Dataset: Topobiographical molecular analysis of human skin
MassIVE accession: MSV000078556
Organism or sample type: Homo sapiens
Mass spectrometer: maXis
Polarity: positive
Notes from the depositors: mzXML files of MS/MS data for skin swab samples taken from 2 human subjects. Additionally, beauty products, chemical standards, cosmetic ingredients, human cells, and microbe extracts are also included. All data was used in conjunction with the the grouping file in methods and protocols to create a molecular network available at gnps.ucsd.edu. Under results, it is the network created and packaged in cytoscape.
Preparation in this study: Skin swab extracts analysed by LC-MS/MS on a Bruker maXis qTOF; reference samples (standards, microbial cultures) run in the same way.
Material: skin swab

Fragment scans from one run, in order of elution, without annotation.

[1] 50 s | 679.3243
strong (>30%): 365.137 337.104
medium (5-30%): 366.139 338.110
weak (<5%): 367.137 105.034 179.004 339.109 332.003 359.024 243.098 365.077 149.059 648.022

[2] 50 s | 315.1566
strong (>30%): 149.059
medium (5-30%): 105.034 150.061
weak (<5%): 281.162 148.935 204.065 119.080 265.125 296.299 170.084 132.051 132.939 163.074

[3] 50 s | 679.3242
strong (>30%): 365.135 337.105
medium (5-30%): 366.137 338.110
weak (<5%): 367.149 358.934 483.751 365.061 499.857 308.982 274.903 573.065 574.098 149.059

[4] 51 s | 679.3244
strong (>30%): 365.136 337.105
medium (5-30%): 366.139 338.108 367.145
weak (<5%): 339.105 242.884 149.057 174.973 200.886 255.255 337.288 205.024 326.973

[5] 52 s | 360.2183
strong (>30%): 163.075
medium (5-30%): 105.032 164.076 106.034 181.048
weak (<5%): 257.043 279.129 201.080 162.998 165.078 233.109 277.073 162.955 250.081

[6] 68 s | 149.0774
strong (>30%): 105.033 132.005 106.035
medium (5-30%): 130.010 105.071 105.914

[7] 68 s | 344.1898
strong (>30%): 163.075 105.032
medium (5-30%): 164.077
weak (<5%): 109.998 258.982 106.040 162.820 303.093 191.023 253.026 314.155 145.103 155.105 269.041

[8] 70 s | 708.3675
strong (>30%): 365.134 366.139
medium (5-30%): 367.138 249.042 555.042 105.030 368.149 142.051 287.050 537.842
weak (<5%): 369.103 543.144 565.948 578.007

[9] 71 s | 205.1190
strong (>30%): 188.070 146.062
medium (5-30%): 118.064 181.947 189.073 144.082 142.064 163.938 105.033 159.092 106.037 127.072 153.040 169.051

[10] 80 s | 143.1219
strong (>30%): 125.095 107.085
medium (5-30%): 126.098 141.113 97.099 127.049 118.046 130.056 100.034 100.961 124.043 119.017 97.064 97.967

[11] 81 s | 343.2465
strong (>30%): 183.099 163.075 105.033
medium (5-30%): 164.078 184.102
weak (<5%): 106.037 257.091 205.092 101.059 130.114 179.006 183.137 126.882 201.122

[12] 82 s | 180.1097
strong (>30%): 171.086 141.958 143.106
medium (5-30%): 121.056 118.052 141.034 163.064 137.065 168.090 159.085 170.058 159.966 169.025 97.969

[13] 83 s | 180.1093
strong (>30%): 171.085 143.108 141.955 159.967 118.047 105.030 164.974 115.013 148.999
medium (5-30%): 121.102 113.962 133.109 137.060 129.019

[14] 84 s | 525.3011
strong (>30%): 365.133
medium (5-30%): 366.139 338.103 337.101 467.066 271.011 291.015 343.056 354.080 370.055 438.846 367.141 199.061 307.962

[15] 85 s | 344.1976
strong (>30%): 163.075 105.033 183.098
medium (5-30%): 164.079 184.101
weak (<5%): 196.031 174.093 184.833 231.028 291.096 233.188 322.069 329.021 146.989

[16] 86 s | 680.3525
strong (>30%): 365.136 337.104 366.138
medium (5-30%): 338.110 538.021 339.111 357.008 468.489
weak (<5%): 149.057 397.942 472.984 614.929 539.124 235.007

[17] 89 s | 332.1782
strong (>30%): 149.059
medium (5-30%): 105.034 150.062
weak (<5%): 106.036 151.074 306.070 75.023 234.093 76.953 211.086 111.006 143.110 304.087 225.044

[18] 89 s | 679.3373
strong (>30%): 365.135 337.103 366.137
medium (5-30%): 338.109
weak (<5%): 367.140 495.027 339.103 450.053 588.449 365.206 401.165 447.879 321.074 514.087

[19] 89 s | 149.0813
strong (>30%): 105.033
medium (5-30%): 106.036 118.050 108.094 117.041 131.998 139.053 137.034 130.007 112.967 110.009 137.013 109.101 113.962

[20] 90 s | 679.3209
strong (>30%): 365.137 337.103
medium (5-30%): 366.138 338.107
weak (<5%): 367.136 339.106 337.159 365.005 439.008 316.863 472.124 149.059 244.992 299.969

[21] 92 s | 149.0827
strong (>30%): 105.033
medium (5-30%): 132.003 124.012 120.080 125.090 128.022 106.035 132.054 107.043

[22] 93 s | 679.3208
strong (>30%): 365.136 337.103
medium (5-30%): 366.140 338.109 367.142 339.110
weak (<5%): 296.097 296.967 365.241 366.199 497.026 313.028 370.924 503.067

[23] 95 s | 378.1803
strong (>30%): 199.060
medium (5-30%): 155.069 140.047 181.046 145.050 123.045 200.064 303.084 201.062 180.083 223.098 329.960 297.070 98.953

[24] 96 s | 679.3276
strong (>30%): 365.135 337.104 366.136
medium (5-30%): 338.106 339.110 367.141
weak (<5%): 128.976 163.077 211.063 368.149 451.088 479.109 182.006 321.930

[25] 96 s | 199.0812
strong (>30%): 140.045 155.069 123.043
medium (5-30%): 173.147 148.063 126.044 158.021 97.028 137.055 127.037 175.028 180.067 181.053 114.970

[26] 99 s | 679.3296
strong (>30%): 365.136 337.105 366.138
medium (5-30%): 338.107 367.146
weak (<5%): 337.155 637.120 660.036 365.050 365.251 633.542 299.047 409.008 300.162

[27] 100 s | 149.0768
strong (>30%): 105.033
medium (5-30%): 147.066 117.037 124.012 126.047 119.052 130.012 132.081 106.035 110.002 147.087

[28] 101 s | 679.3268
strong (>30%): 365.135 337.105
medium (5-30%): 366.140 338.105
weak (<5%): 197.018 367.145 465.087 158.969 229.041 239.952 150.058 337.165 593.544 230.916

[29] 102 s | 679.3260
strong (>30%): 365.135 337.104
medium (5-30%): 366.140 338.108 367.144
weak (<5%): 270.935 582.216 336.810 284.955 298.940 532.066 621.004 496.090 243.102

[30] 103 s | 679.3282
strong (>30%): 365.136 337.104
medium (5-30%): 366.140 338.106 367.141 339.103
weak (<5%): 596.594 105.036 509.656 363.179 365.191 203.081 323.230 426.394

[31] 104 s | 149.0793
strong (>30%): 105.033
medium (5-30%): 108.032 127.052 132.001 77.952 130.005 119.017 105.071

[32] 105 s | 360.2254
strong (>30%): 163.075 105.033
medium (5-30%): 164.079 271.066 164.030 183.107 250.078 316.170 208.003 123.042 303.107 314.986
weak (<5%): 324.980 336.200

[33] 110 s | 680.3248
strong (>30%): 365.135 337.105
medium (5-30%): 366.138 338.109 367.142 105.032
weak (<5%): 385.129 339.108 328.866 233.072 301.075 321.078 473.200 243.100

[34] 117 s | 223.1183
strong (>30%): 205.082 207.100 141.960 179.068 105.030 198.142 189.131 192.071 172.115 123.163 167.067 106.037 145.100 162.942

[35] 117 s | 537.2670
strong (>30%): 337.104
medium (5-30%): 225.106 338.109 223.092 291.093 348.064 372.941 164.040 432.067 339.111 190.943 311.100 314.084 325.084

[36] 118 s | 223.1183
strong (>30%): 221.075 199.069 135.052 156.980 121.100 160.981 181.015 142.976 143.102 157.973 207.061 214.045 138.818 141.055

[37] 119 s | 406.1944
strong (>30%): 303.085
medium (5-30%): 151.037 104.070 304.093 123.041 147.044 105.033 165.053 139.034 305.093 171.045 179.009 262.072 204.995

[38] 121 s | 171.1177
strong (>30%): 169.050 141.054 126.031
medium (5-30%): 123.077 111.007 142.057 109.065 111.045 137.023 109.027 110.032 113.962 133.054 107.094

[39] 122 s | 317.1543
strong (>30%): 149.060 105.033
medium (5-30%): 150.066 216.057 171.103 133.067 169.043 298.194
weak (<5%): 146.955 106.036 235.043 243.069 280.056 221.080

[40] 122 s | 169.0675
strong (>30%): 141.054
medium (5-30%): 126.031 109.028 111.007 142.056 109.064 151.041 107.049 125.093 126.064 122.040 139.041 136.962 149.968

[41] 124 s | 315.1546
strong (>30%): 149.059
medium (5-30%): 105.033 150.062 119.089 169.046
weak (<5%): 151.039 278.117 192.033 306.112 148.923 106.033 181.055 216.121 233.009

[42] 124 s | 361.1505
strong (>30%): 163.075 164.078 105.033
medium (5-30%): 181.051 141.069 343.247 226.105 151.098 210.041 271.109 127.980 163.039 188.992 192.038

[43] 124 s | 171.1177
strong (>30%): 141.054 169.049
medium (5-30%): 126.030 111.008 109.028 150.060 154.023 125.061 151.040 101.954 112.049 93.031 95.085 112.013

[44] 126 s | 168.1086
strong (>30%): 149.117
medium (5-30%): 117.092 131.107 123.045 112.043 111.005 141.051 150.120 109.062 132.058
weak (<5%): 131.014 148.073 151.125 166.079

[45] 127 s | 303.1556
strong (>30%): 137.059
medium (5-30%): 122.035 138.063 94.041 273.112
weak (<5%): 181.062 152.061 153.070 225.087 169.066 123.041 241.084 274.116 139.065

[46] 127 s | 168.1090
strong (>30%): 149.117
medium (5-30%): 131.108 150.117 117.089 149.059 106.037 119.087 153.094 109.066 124.056 148.075 132.061 138.060 93.032

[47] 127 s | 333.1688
strong (>30%): 149.060 167.070 137.059
medium (5-30%): 150.062 168.072 303.117 122.036 105.033 151.075 106.035 294.021 316.132 197.057 199.078

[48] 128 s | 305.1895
strong (>30%): 137.059
medium (5-30%): 138.061 122.035 274.116 94.040 123.044 287.041 167.033 241.087 273.111 183.932 140.046 107.049
weak (<5%): 121.065

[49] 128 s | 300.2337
strong (>30%): 137.059
medium (5-30%): 122.035 94.042 273.110 153.066 257.247 123.117 152.062 169.063 283.172 149.064
weak (<5%): 133.085 197.055 181.067

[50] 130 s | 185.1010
strong (>30%): 153.054 154.061
medium (5-30%): 125.060 170.056 110.036
weak (<5%): 155.065 139.040 155.031 141.957 95.011 99.043 112.013 169.089 111.045

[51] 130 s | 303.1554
strong (>30%): 137.059
medium (5-30%): 122.036 138.062 153.069 181.066 273.112 139.063 285.281 94.040 183.000
weak (<5%): 227.125 205.975 245.076 95.048

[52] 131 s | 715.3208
strong (>30%): 369.115
medium (5-30%): 370.115 185.078 365.132 387.122 366.103 186.085 234.988 283.998 366.138 703.618 215.094
weak (<5%): 251.057 355.012

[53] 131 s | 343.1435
strong (>30%): 163.075 185.081
medium (5-30%): 105.033 164.078 110.036 125.059 181.049 106.035 111.042 153.052 182.049 171.102 155.074 273.106

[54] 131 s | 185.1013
strong (>30%): 153.055 154.061 125.060
medium (5-30%): 170.057 110.036 111.045 139.038 97.968 155.065
weak (<5%): 155.033 123.043 183.137 127.037 138.029

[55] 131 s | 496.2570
strong (>30%): 185.080
medium (5-30%): 347.130 153.054 125.059 154.061 281.103 186.084 170.055 155.063 251.089 299.111 209.079 171.061 432.134

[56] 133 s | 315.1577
strong (>30%): 149.059 105.032
medium (5-30%): 150.062 106.039 212.163 313.166
weak (<5%): 151.066 139.078 282.086 165.073 295.058 185.047 213.087 248.919

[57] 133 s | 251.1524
strong (>30%): 249.148 169.090 189.050 235.092 133.070 220.032 146.919 166.990 178.034 211.068
medium (5-30%): 110.979 200.120 144.089 179.033

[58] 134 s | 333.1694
strong (>30%): 167.070 137.059 149.059
medium (5-30%): 105.033 168.072 123.043 122.035 303.123 271.095 315.125 106.036 138.062 213.051
weak (<5%): 284.100

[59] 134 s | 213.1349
strong (>30%): 167.070 163.075 195.102
medium (5-30%): 107.049 168.075 198.152 105.033 135.077 181.083 149.061 180.080 123.045 176.055 179.104

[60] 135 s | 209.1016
strong (>30%): 149.060 194.057 178.062
medium (5-30%): 105.035 181.080 123.046 150.064 166.138 182.154 145.100 163.113 166.059 107.088 109.101

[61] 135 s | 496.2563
strong (>30%): 185.081 317.123
medium (5-30%): 281.102 153.055 227.092 209.080 299.111 125.059 251.094 154.063 347.129 186.085 133.050 194.057

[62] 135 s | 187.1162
strong (>30%): 153.053 185.081 125.059 154.062
medium (5-30%): 123.081 139.043 111.042 170.057 125.026 169.084 97.028 110.036 124.084 126.064

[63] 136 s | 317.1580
strong (>30%): 209.080 149.059 197.081 194.057 227.091 263.091 281.103 251.093 105.034 182.056
medium (5-30%): 167.070 195.061 221.079 185.080

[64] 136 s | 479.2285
strong (>30%): 209.081 227.091 281.102 185.079 197.080 194.056
medium (5-30%): 299.112 178.061 182.058 311.112 251.090 210.084 317.121 282.104

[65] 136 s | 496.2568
strong (>30%): 185.081 209.077
medium (5-30%): 347.135 227.092 281.102 153.057 125.058 317.118 299.117 133.051 194.058 228.095 300.118 154.064

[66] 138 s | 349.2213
strong (>30%): 329.119 177.123 195.050 237.063 260.067 281.072 209.074 297.072 299.136 105.030 267.042 318.209 115.053 197.080

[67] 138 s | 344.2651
strong (>30%): 105.033 163.075
medium (5-30%): 164.077 327.202 177.109 133.083 106.036 121.034 328.205 141.091 153.054 139.039 261.052 100.967

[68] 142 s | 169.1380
strong (>30%): 152.106
medium (5-30%): 124.111 153.110 112.075 134.090 151.065 111.100 142.039 155.108 135.082 159.045 130.010 149.098 153.145

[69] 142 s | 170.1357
strong (>30%): 152.106
medium (5-30%): 153.108 134.095 110.059 124.109 128.107 125.114 130.010
weak (<5%): 109.064 107.086 167.977 154.112 137.055 138.044

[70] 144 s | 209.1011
strong (>30%): 207.099 149.095 207.137 119.086 149.057 109.064 109.101 128.078 169.123 103.051 111.081 153.096 180.045 207.064

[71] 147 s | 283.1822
strong (>30%): 265.142 281.127 183.105 267.177 254.027 273.067 243.224 261.162 185.074 187.141 238.028 263.096 105.034 111.081

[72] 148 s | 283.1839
strong (>30%): 251.085 281.136
medium (5-30%): 227.076 242.080 265.143 247.137 236.076 260.092 128.060 217.122 219.013 113.061 133.090 253.080

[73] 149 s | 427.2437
strong (>30%): 265.143 184.071
medium (5-30%): 266.147 425.136 160.082 111.043 133.063 136.079 357.115 109.031 427.245 247.134 291.079 320.113

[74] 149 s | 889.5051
strong (>30%): 265.143 445.205
medium (5-30%): 266.147 283.154 193.085 446.209 247.133 427.198 111.043 235.133 211.108 217.123
weak (<5%): 201.127 267.147

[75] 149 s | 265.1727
strong (>30%): 193.084 175.077 173.129 159.116 111.047 187.112 149.097 247.134 189.088 207.101 221.111 217.123 165.068 256.087

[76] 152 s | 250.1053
strong (>30%): 107.048 193.062 184.055 250.108 219.016 98.975 221.052
medium (5-30%): 168.114 185.044 128.988 208.095 242.063 187.168 235.110

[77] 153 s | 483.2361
strong (>30%): 137.059 315.122 297.115
medium (5-30%): 271.095 480.187 283.146 316.122 194.071 211.071 265.085 283.095 122.036 237.088 327.136

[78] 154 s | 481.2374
strong (>30%): 315.122 137.060
medium (5-30%): 285.115 316.125 337.107 281.112 297.109 265.083 463.167 195.082 138.061 194.071 327.120 331.098

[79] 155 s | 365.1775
strong (>30%): 234.123
medium (5-30%): 235.124 150.065 183.065 149.055 243.099 363.195 191.075 96.044 194.069 278.103 286.040 338.088 125.057

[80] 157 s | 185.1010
strong (>30%): 153.054 170.056 154.062
medium (5-30%): 125.060 123.045 111.045 155.066 169.048 171.058 126.063 127.039 139.038 140.046 155.036

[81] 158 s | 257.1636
strong (>30%): 239.163 163.074 145.100 158.038 201.159 223.063 177.062 179.105 242.075 99.047 111.083 189.110 112.956 213.060

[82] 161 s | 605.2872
strong (>30%): 365.133 602.210 261.107 293.133 366.136 267.159
medium (5-30%): 297.160 602.736 221.169 258.179 322.026 363.123 399.041 511.183

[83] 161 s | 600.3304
strong (>30%): 249.113 267.123
medium (5-30%): 268.128 250.115 181.047 163.079 219.102 216.076 365.137 365.042 261.107 186.070 423.198 257.097

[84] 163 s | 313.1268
strong (>30%): 149.059 105.033
medium (5-30%): 150.061 151.040 279.135 207.104 311.146 280.919 187.122 198.080 202.099 213.165 243.097 293.217

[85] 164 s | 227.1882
strong (>30%): 207.065 175.038 209.150
medium (5-30%): 147.045 208.069 119.048 192.045 167.102 225.146 176.043 133.100 131.086 149.058 173.134

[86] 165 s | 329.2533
strong (>30%): 149.059 327.213
medium (5-30%): 105.033 158.092 311.207 270.168 175.119 253.082 207.066 271.185 234.069 297.121 299.071 214.095

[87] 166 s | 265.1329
strong (>30%): 175.041 207.067 225.077 226.078 209.158 263.127 208.069 119.058 233.124 141.097 187.075 208.101 113.059 134.067

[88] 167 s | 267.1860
strong (>30%): 265.141
medium (5-30%): 265.107 207.064 167.105 249.147 115.052 123.114 136.079 175.112 165.091 184.123 191.108 189.074 105.032

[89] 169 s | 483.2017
strong (>30%): 181.049
medium (5-30%): 343.102 231.065 325.093 182.051 199.058 153.054 283.079
weak (<5%): 207.065 241.072 110.036 140.044 109.028 151.042

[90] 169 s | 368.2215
strong (>30%): 236.138 366.136
medium (5-30%): 148.051 237.139 218.129 365.135 366.205 121.008 236.228 181.065 138.037 160.991 191.105 158.106

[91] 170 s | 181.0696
strong (>30%): 153.055 137.100 163.075 171.065 97.968 93.986 112.034 113.961 123.009 138.033 148.097 150.059 159.035
medium (5-30%): 110.041
